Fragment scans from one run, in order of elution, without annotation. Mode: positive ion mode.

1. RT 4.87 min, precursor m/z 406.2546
| mz | relative abundance |
| :--- | :--- |
| 84.046 | 4 |
| 86.065 | 3 |
| 88.974 | 4 |
| 95.053 | 5 |
| 104.969 | 4 |
| 106.985 | 8 |
| 110.041 | 4 |
| 119.982 | 25 |
| 120.051 | 7 |
| 121.997 | 7 |
| 130.975 | 8 |
| 132.023 | 4 |
| 133.004 | 12 |
| 148.988 | 8 |
| 160.018 | 9 |
| 167.007 | 4 |
| 179.015 | 100 |
| 180.016 | 6 |
| 181.015 | 7 |
| 196.043 | 12 |
| 211.124 | 8 |
| 228.217 | 4 |
| 236.219 | 4 |
| 252.216 | 6 |
| 253.222 | 4 |
| 285.228 | 11 |
| 298.225 | 33 |
| 299.228 | 6 |
| 330.197 | 20 |
| 331.200 | 5 |
| 336.140 | 3 |
| 353.152 | 4 |
| 403.239 | 5 |
| 403.280 | 4 |

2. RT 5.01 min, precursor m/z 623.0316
| mz | relative abundance |
| :--- | :--- |
| 125.963 | 4 |
| 269.922 | 4 |
| 274.919 | 4 |
| 287.935 | 5 |
| 289.930 | 9 |
| 290.915 | 5 |
| 291.925 | 5 |
| 311.935 | 4 |
| 329.948 | 5 |
| 331.943 | 14 |
| 333.940 | 4 |
| 349.955 | 4 |
| 351.950 | 10 |
| 352.936 | 4 |
| 353.945 | 4 |
| 373.955 | 5 |
| 393.964 | 26 |
| 413.971 | 15 |
| 415.965 | 13 |
| 455.982 | 20 |
| 457.978 | 6 |
| 475.989 | 23 |
| 477.985 | 40 |
| 540.004 | 100 |
| 541.007 | 8 |
| 558.014 | 33 |
| 623.032 | 78 |

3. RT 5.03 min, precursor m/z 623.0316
| mz | relative abundance |
| :--- | :--- |
| 269.922 | 4 |
| 287.934 | 4 |
| 289.930 | 7 |
| 290.915 | 4 |
| 291.926 | 4 |
| 309.940 | 4 |
| 311.936 | 4 |
| 329.947 | 5 |
| 331.943 | 13 |
| 351.950 | 8 |
| 353.947 | 4 |
| 373.954 | 5 |
| 393.963 | 23 |
| 395.959 | 5 |
| 413.970 | 14 |
| 415.966 | 15 |
| 455.982 | 19 |
| 457.978 | 6 |
| 475.989 | 26 |
| 477.985 | 38 |
| 540.004 | 100 |
| 541.005 | 9 |
| 558.015 | 30 |
| 559.015 | 4 |
| 623.031 | 77 |

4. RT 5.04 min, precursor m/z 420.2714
| mz | relative abundance |
| :--- | :--- |
| 73.970 | 3 |
| 88.972 | 5 |
| 95.055 | 3 |
| 104.970 | 2 |
| 106.986 | 8 |
| 112.961 | 4 |
| 119.983 | 23 |
| 120.966 | 3 |
| 121.999 | 11 |
| 123.995 | 2 |
| 130.975 | 18 |
| 132.018 | 3 |
| 133.003 | 5 |
| 148.989 | 10 |
| 160.018 | 4 |
| 161.002 | 5 |
| 166.999 | 4 |
| 178.030 | 5 |
| 179.015 | 100 |
| 180.017 | 10 |
| 181.013 | 4 |
| 196.043 | 20 |
| 242.230 | 5 |
| 266.232 | 6 |
| 299.243 | 9 |
| 300.245 | 2 |
| 312.241 | 26 |
| 313.246 | 7 |
| 344.213 | 10 |
| 345.219 | 3 |
| 393.964 | 3 |

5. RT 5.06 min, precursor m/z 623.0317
| mz | relative abundance |
| :--- | :--- |
| 125.964 | 5 |
| 269.922 | 5 |
| 287.933 | 5 |
| 289.929 | 7 |
| 290.914 | 5 |
| 291.927 | 4 |
| 311.935 | 4 |
| 329.946 | 4 |
| 331.943 | 13 |
| 333.938 | 4 |
| 349.955 | 4 |
| 351.950 | 9 |
| 352.936 | 4 |
| 353.945 | 5 |
| 373.956 | 5 |
| 393.963 | 25 |
| 395.959 | 5 |
| 413.969 | 16 |
| 415.965 | 15 |
| 455.982 | 22 |
| 457.978 | 7 |
| 475.989 | 25 |
| 477.985 | 38 |
| 478.985 | 4 |
| 540.004 | 100 |
| 541.007 | 9 |
| 558.016 | 33 |
| 623.032 | 72 |

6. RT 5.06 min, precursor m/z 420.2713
| mz | relative abundance |
| :--- | :--- |
| 83.051 | 4 |
| 86.957 | 4 |
| 88.006 | 4 |
| 88.973 | 8 |
| 95.055 | 11 |
| 98.946 | 7 |
| 105.039 | 4 |
| 106.987 | 9 |
| 112.961 | 4 |
| 119.983 | 32 |
| 120.053 | 4 |
| 122.000 | 12 |
| 130.974 | 27 |
| 132.020 | 3 |
| 133.004 | 7 |
| 134.969 | 4 |
| 148.987 | 15 |
| 149.108 | 4 |
| 150.035 | 6 |
| 160.019 | 10 |
| 167.000 | 8 |
| 178.032 | 5 |
| 179.015 | 100 |
| 180.018 | 13 |
| 181.017 | 4 |
| 196.042 | 21 |
| 211.126 | 5 |
| 223.033 | 4 |
| 238.239 | 5 |
| 242.230 | 5 |
| 266.234 | 4 |
| 299.248 | 13 |
| 312.242 | 33 |
| 313.251 | 6 |
| 344.216 | 9 |
| 345.221 | 5 |

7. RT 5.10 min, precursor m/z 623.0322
| mz | relative abundance |
| :--- | :--- |
| 125.964 | 4 |
| 269.922 | 5 |
| 287.935 | 5 |
| 289.930 | 7 |
| 290.915 | 5 |
| 291.925 | 4 |
| 311.936 | 4 |
| 329.947 | 4 |
| 331.942 | 13 |
| 333.938 | 4 |
| 351.951 | 9 |
| 353.946 | 5 |
| 373.957 | 5 |
| 393.963 | 26 |
| 413.971 | 14 |
| 415.965 | 13 |
| 455.982 | 20 |
| 457.977 | 6 |
| 475.989 | 22 |
| 477.985 | 41 |
| 478.986 | 4 |
| 540.004 | 100 |
| 541.006 | 9 |
| 558.015 | 33 |
| 623.032 | 78 |

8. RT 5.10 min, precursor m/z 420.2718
| mz | relative abundance |
| :--- | :--- |
| 81.036 | 9 |
| 88.974 | 9 |
| 95.055 | 4 |
| 98.945 | 5 |
| 106.986 | 8 |
| 109.073 | 7 |
| 110.042 | 3 |
| 112.959 | 4 |
| 119.984 | 22 |
| 120.052 | 3 |
| 121.999 | 9 |
| 130.974 | 33 |
| 132.021 | 3 |
| 133.003 | 7 |
| 148.988 | 24 |
| 149.108 | 4 |
| 150.033 | 4 |
| 160.018 | 8 |
| 166.998 | 12 |
| 178.029 | 4 |
| 179.015 | 100 |
| 180.018 | 4 |
| 181.010 | 5 |
| 196.043 | 27 |
| 211.126 | 5 |
| 223.183 | 4 |
| 243.237 | 3 |
| 250.233 | 6 |
| 266.234 | 10 |
| 299.247 | 6 |
| 312.240 | 23 |
| 313.240 | 7 |
| 327.175 | 4 |
| 344.211 | 11 |
| 345.191 | 4 |
| 393.970 | 7 |

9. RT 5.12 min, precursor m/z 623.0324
| mz | relative abundance |
| :--- | :--- |
| 269.923 | 5 |
| 287.935 | 4 |
| 289.930 | 6 |
| 311.935 | 4 |
| 331.943 | 13 |
| 351.951 | 9 |
| 353.947 | 4 |
| 373.957 | 4 |
| 393.963 | 24 |
| 413.970 | 15 |
| 415.965 | 14 |
| 455.982 | 21 |
| 457.978 | 7 |
| 475.989 | 21 |
| 477.985 | 37 |
| 478.982 | 4 |
| 540.003 | 100 |
| 541.005 | 8 |
| 558.014 | 34 |
| 623.031 | 80 |

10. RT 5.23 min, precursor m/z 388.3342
| mz | relative abundance |
| :--- | :--- |
| 88.043 | 6 |
| 114.061 | 8 |
| 130.974 | 3 |
| 132.075 | 84 |
| 133.081 | 3 |
| 148.988 | 3 |
| 150.086 | 5 |
| 269.235 | 3 |
| 283.250 | 100 |
| 284.253 | 22 |
| 285.263 | 2 |
| 388.334 | 13 |

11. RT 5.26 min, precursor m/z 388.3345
| mz | relative abundance |
| :--- | :--- |
| 88.043 | 5 |
| 114.063 | 7 |
| 130.975 | 6 |
| 132.075 | 88 |
| 225.027 | 11 |
| 283.249 | 100 |
| 284.253 | 23 |
| 285.258 | 5 |
| 299.047 | 4 |
| 359.202 | 6 |
| 370.074 | 5 |
| 388.332 | 25 |

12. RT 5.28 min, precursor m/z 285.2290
| mz | relative abundance |
| :--- | :--- |
| 67.019 | 7 |
| 79.020 | 5 |
| 81.036 | 10 |
| 91.022 | 5 |
| 93.038 | 5 |
| 95.053 | 13 |
| 97.069 | 5 |
| 105.038 | 3 |
| 107.056 | 8 |
| 109.071 | 100 |
| 110.075 | 8 |
| 111.087 | 2 |
| 119.056 | 2 |
| 120.985 | 5 |
| 123.089 | 4 |
| 130.974 | 4 |
| 133.075 | 6 |
| 135.091 | 3 |
| 136.980 | 6 |
| 147.091 | 4 |
| 149.110 | 2 |
| 151.120 | 3 |
| 152.978 | 5 |
| 154.996 | 4 |
| 170.990 | 15 |
| 174.992 | 2 |
| 175.125 | 3 |

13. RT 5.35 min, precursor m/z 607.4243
| mz | relative abundance |
| :--- | :--- |
| 307.214 | 12 |
| 308.211 | 3 |
| 319.214 | 6 |
| 320.214 | 5 |
| 320.248 | 3 |
| 321.225 | 4 |
| 321.250 | 3 |
| 323.178 | 25 |
| 324.179 | 4 |
| 341.190 | 72 |
| 342.193 | 16 |
| 343.205 | 2 |
| 359.202 | 100 |
| 360.206 | 19 |
| 361.208 | 3 |
| 605.464 | 2 |
| 607.421 | 19 |

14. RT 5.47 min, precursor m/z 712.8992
| mz | relative abundance |
| :--- | :--- |
| 86.063 | 25 |
| 104.021 | 8 |
| 129.075 | 23 |
| 147.088 | 7 |
| 159.065 | 10 |
| 161.070 | 7 |
| 171.055 | 9 |
| 176.013 | 9 |
| 187.052 | 8 |
| 187.123 | 24 |
| 199.161 | 18 |
| 201.104 | 49 |
| 203.064 | 11 |
| 219.062 | 12 |
| 228.159 | 8 |
| 229.101 | 24 |
| 231.061 | 100 |
| 247.057 | 9 |
| 258.093 | 12 |
| 274.106 | 10 |
| 275.192 | 12 |
| 284.147 | 22 |
| 286.127 | 19 |
| 300.144 | 10 |
| 302.105 | 40 |
| 318.100 | 10 |
| 385.201 | 14 |
| 387.181 | 6 |
| 399.127 | 25 |
| 400.133 | 6 |
| 401.127 | 8 |
| 417.138 | 48 |
| 418.138 | 12 |
| 474.215 | 11 |
| 512.214 | 6 |
| 530.226 | 12 |

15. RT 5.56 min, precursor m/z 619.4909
| mz | relative abundance |
| :--- | :--- |
| 269.923 | 3 |
| 289.930 | 3 |
| 290.914 | 2 |
| 291.926 | 2 |
| 321.229 | 100 |
| 322.232 | 24 |
| 323.236 | 3 |
| 329.948 | 2 |
| 331.942 | 7 |
| 333.939 | 2 |
| 351.948 | 4 |
| 353.947 | 2 |
| 373.957 | 3 |
| 391.968 | 2 |
| 393.963 | 12 |
| 395.957 | 3 |
| 411.974 | 2 |
| 413.971 | 8 |
| 415.965 | 8 |
| 455.983 | 12 |
| 457.977 | 3 |
| 475.990 | 14 |
| 477.985 | 22 |
| 478.983 | 3 |
| 540.003 | 64 |
| 541.005 | 6 |
| 558.015 | 20 |
| 559.016 | 2 |

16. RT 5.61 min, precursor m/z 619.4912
| mz | relative abundance |
| :--- | :--- |
| 125.963 | 2 |
| 245.921 | 2 |
| 248.966 | 2 |
| 269.923 | 5 |
| 274.918 | 3 |
| 287.936 | 4 |
| 289.931 | 6 |
| 290.914 | 4 |
| 291.925 | 3 |
| 309.940 | 3 |
| 311.935 | 3 |
| 321.228 | 16 |
| 322.230 | 3 |
| 329.947 | 2 |
| 331.944 | 11 |
| 333.940 | 3 |
| 349.953 | 2 |
| 351.950 | 8 |
| 352.936 | 3 |
| 353.946 | 5 |
| 354.931 | 2 |
| 373.955 | 4 |
| 393.963 | 19 |
| 395.960 | 3 |
| 413.969 | 11 |
| 415.967 | 12 |
| 416.952 | 2 |
| 455.983 | 17 |
| 457.978 | 5 |
| 475.989 | 19 |
| 477.984 | 35 |
| 478.988 | 3 |
| 494.001 | 2 |
| 540.003 | 100 |
| 541.006 | 8 |
| 558.015 | 29 |

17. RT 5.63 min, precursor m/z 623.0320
| mz | relative abundance |
| :--- | :--- |
| 125.964 | 5 |
| 269.924 | 5 |
| 287.934 | 5 |
| 289.930 | 7 |
| 290.914 | 5 |
| 291.925 | 4 |
| 309.938 | 3 |
| 311.935 | 4 |
| 329.948 | 4 |
| 331.943 | 13 |
| 333.941 | 4 |
| 349.955 | 4 |
| 351.950 | 10 |
| 352.934 | 4 |
| 353.946 | 5 |
| 373.956 | 5 |
| 391.965 | 3 |
| 393.962 | 24 |
| 395.961 | 5 |
| 411.974 | 4 |
| 413.970 | 17 |
| 415.966 | 15 |
| 455.982 | 20 |
| 457.977 | 8 |
| 475.990 | 22 |
| 477.984 | 40 |
| 478.985 | 3 |
| 540.004 | 100 |
| 541.006 | 9 |
| 558.014 | 32 |
| 623.032 | 72 |

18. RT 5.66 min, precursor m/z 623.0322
| mz | relative abundance |
| :--- | :--- |
| 125.963 | 4 |
| 269.923 | 4 |
| 287.935 | 5 |
| 289.930 | 8 |
| 290.915 | 4 |
| 309.941 | 4 |
| 329.948 | 4 |
| 331.943 | 13 |
| 333.938 | 4 |
| 351.951 | 9 |
| 352.935 | 4 |
| 353.946 | 5 |
| 373.956 | 4 |
| 393.963 | 23 |
| 395.957 | 4 |
| 413.971 | 13 |
| 415.966 | 16 |
| 455.982 | 21 |
| 457.978 | 6 |
| 475.990 | 22 |
| 477.985 | 37 |
| 540.004 | 100 |
| 541.006 | 9 |
| 558.014 | 33 |
| 623.032 | 85 |

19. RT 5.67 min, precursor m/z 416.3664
| mz | relative abundance |
| :--- | :--- |
| 88.042 | 4 |
| 114.062 | 10 |
| 132.075 | 82 |
| 133.078 | 6 |
| 150.087 | 8 |
| 251.032 | 8 |
| 307.100 | 2 |
| 311.283 | 100 |
| 312.287 | 26 |
| 313.289 | 6 |
| 416.366 | 19 |

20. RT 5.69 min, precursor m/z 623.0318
| mz | relative abundance |
| :--- | :--- |
| 269.925 | 4 |
| 287.934 | 5 |
| 289.931 | 7 |
| 290.914 | 4 |
| 291.925 | 4 |
| 329.947 | 4 |
| 331.943 | 11 |
| 333.939 | 4 |
| 351.950 | 8 |
| 353.947 | 5 |
| 373.957 | 5 |
| 393.963 | 22 |
| 395.959 | 4 |
| 413.969 | 14 |
| 415.966 | 14 |
| 455.981 | 18 |
| 457.978 | 6 |
| 475.989 | 24 |
| 477.985 | 37 |
| 540.003 | 100 |
| 541.008 | 8 |
| 558.015 | 31 |
| 620.442 | 4 |
| 623.031 | 81 |

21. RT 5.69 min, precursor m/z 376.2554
| mz | relative abundance |
| :--- | :--- |
| 86.027 | 14 |
| 98.029 | 2 |
| 115.024 | 3 |
| 117.041 | 24 |
| 119.057 | 70 |
| 120.060 | 4 |
| 129.042 | 6 |
| 131.059 | 13 |
| 132.061 | 2 |
| 133.074 | 2 |
| 143.061 | 6 |
| 145.076 | 100 |
| 146.080 | 18 |
| 157.077 | 2 |
| 159.093 | 45 |
| 160.098 | 9 |
| 171.093 | 3 |
| 185.110 | 7 |
| 376.254 | 5 |

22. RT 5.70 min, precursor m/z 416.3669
| mz | relative abundance |
| :--- | :--- |
| 88.041 | 3 |
| 95.054 | 3 |
| 114.063 | 14 |
| 132.075 | 75 |
| 133.077 | 8 |
| 150.088 | 10 |
| 251.031 | 4 |
| 311.283 | 100 |
| 312.286 | 30 |
| 416.364 | 18 |

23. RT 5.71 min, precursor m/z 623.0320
| mz | relative abundance |
| :--- | :--- |
| 125.964 | 4 |
| 267.926 | 3 |
| 269.923 | 5 |
| 274.919 | 4 |
| 287.934 | 4 |
| 289.930 | 9 |
| 290.915 | 6 |
| 291.926 | 4 |
| 311.935 | 4 |
| 329.948 | 5 |
| 331.943 | 15 |
| 333.939 | 5 |
| 349.955 | 5 |
| 351.950 | 10 |
| 353.945 | 5 |
| 373.956 | 4 |
| 391.967 | 4 |
| 393.964 | 26 |
| 395.958 | 5 |
| 413.969 | 16 |
| 415.966 | 14 |
| 455.982 | 22 |
| 457.979 | 7 |
| 475.990 | 23 |
| 477.985 | 36 |
| 478.981 | 4 |
| 540.004 | 100 |
| 541.006 | 10 |
| 558.015 | 32 |
| 623.032 | 76 |

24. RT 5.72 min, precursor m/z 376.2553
| mz | relative abundance |
| :--- | :--- |
| 86.027 | 14 |
| 91.022 | 3 |
| 115.024 | 3 |
| 117.041 | 24 |
| 118.043 | 2 |
| 119.057 | 66 |
| 120.061 | 4 |
| 121.035 | 10 |
| 129.042 | 2 |
| 131.058 | 10 |
| 132.062 | 3 |
| 133.074 | 5 |
| 143.060 | 3 |
| 145.076 | 100 |
| 146.079 | 13 |
| 157.077 | 4 |
| 159.093 | 43 |
| 160.097 | 8 |
| 171.097 | 3 |
| 185.111 | 5 |
| 249.148 | 3 |
| 376.256 | 6 |

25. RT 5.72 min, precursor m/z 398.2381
| mz | relative abundance |
| :--- | :--- |
| 107.057 | 6 |
| 111.065 | 5 |
| 398.237 | 100 |

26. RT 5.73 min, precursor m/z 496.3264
| mz | relative abundance |
| :--- | :--- |
| 132.074 | 63 |
| 133.080 | 6 |
| 145.075 | 7 |
| 150.088 | 84 |
| 151.093 | 7 |
| 212.040 | 86 |
| 214.037 | 10 |
| 230.051 | 100 |
| 231.055 | 7 |
| 232.048 | 8 |
| 251.038 | 6 |
| 308.106 | 6 |
| 311.284 | 53 |
| 312.285 | 19 |
| 385.142 | 6 |
| 411.238 | 6 |
| 416.359 | 9 |
| 417.368 | 8 |
| 441.209 | 59 |
| 442.213 | 9 |

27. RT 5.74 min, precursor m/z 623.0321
| mz | relative abundance |
| :--- | :--- |
| 125.964 | 4 |
| 245.921 | 3 |
| 269.923 | 4 |
| 287.934 | 5 |
| 289.930 | 9 |
| 290.914 | 5 |
| 291.926 | 5 |
| 311.936 | 3 |
| 329.945 | 5 |
| 331.943 | 13 |
| 333.939 | 6 |
| 349.955 | 4 |
| 351.950 | 10 |
| 352.935 | 4 |
| 353.945 | 6 |
| 373.957 | 5 |
| 391.968 | 3 |
| 393.963 | 27 |
| 395.960 | 5 |
| 413.970 | 16 |
| 415.966 | 15 |
| 455.983 | 24 |
| 457.979 | 6 |
| 475.989 | 25 |
| 477.985 | 40 |
| 540.004 | 100 |
| 541.006 | 10 |
| 558.015 | 35 |
| 623.031 | 74 |

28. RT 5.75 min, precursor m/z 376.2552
| mz | relative abundance |
| :--- | :--- |
| 86.027 | 16 |
| 91.022 | 6 |
| 104.032 | 3 |
| 117.042 | 24 |
| 119.057 | 75 |
| 120.059 | 14 |
| 130.974 | 4 |
| 131.058 | 9 |
| 133.074 | 5 |
| 145.075 | 100 |
| 146.080 | 13 |
| 159.093 | 44 |
| 160.098 | 6 |
| 171.091 | 2 |
| 185.110 | 4 |
| 187.125 | 2 |
| 204.152 | 4 |
| 216.120 | 2 |
| 376.254 | 7 |

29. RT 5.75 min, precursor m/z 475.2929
| mz | relative abundance |
| :--- | :--- |
| 105.001 | 2 |
| 195.064 | 2 |
| 251.031 | 100 |
| 252.034 | 19 |
| 253.034 | 5 |
| 307.097 | 84 |
| 308.100 | 19 |
| 309.103 | 4 |
| 325.105 | 2 |
| 363.164 | 50 |
| 364.165 | 18 |
| 365.173 | 2 |

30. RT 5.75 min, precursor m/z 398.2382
| mz | relative abundance |
| :--- | :--- |
| 84.047 | 8 |
| 131.058 | 8 |
| 157.078 | 10 |
| 340.351 | 6 |
| 398.237 | 100 |

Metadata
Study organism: Skin microbe isolates
Instrument: impact HD
Preparation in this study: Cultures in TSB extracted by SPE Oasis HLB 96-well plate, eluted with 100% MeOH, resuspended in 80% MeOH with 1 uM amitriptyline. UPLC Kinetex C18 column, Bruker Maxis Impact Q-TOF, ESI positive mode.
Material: culture extract of skin isolate
Medium: TSB
Extract: SPE HLB, 100% MeOH elution
Setting: human skin isolate
Project: Human Skin Microbiome Isolates
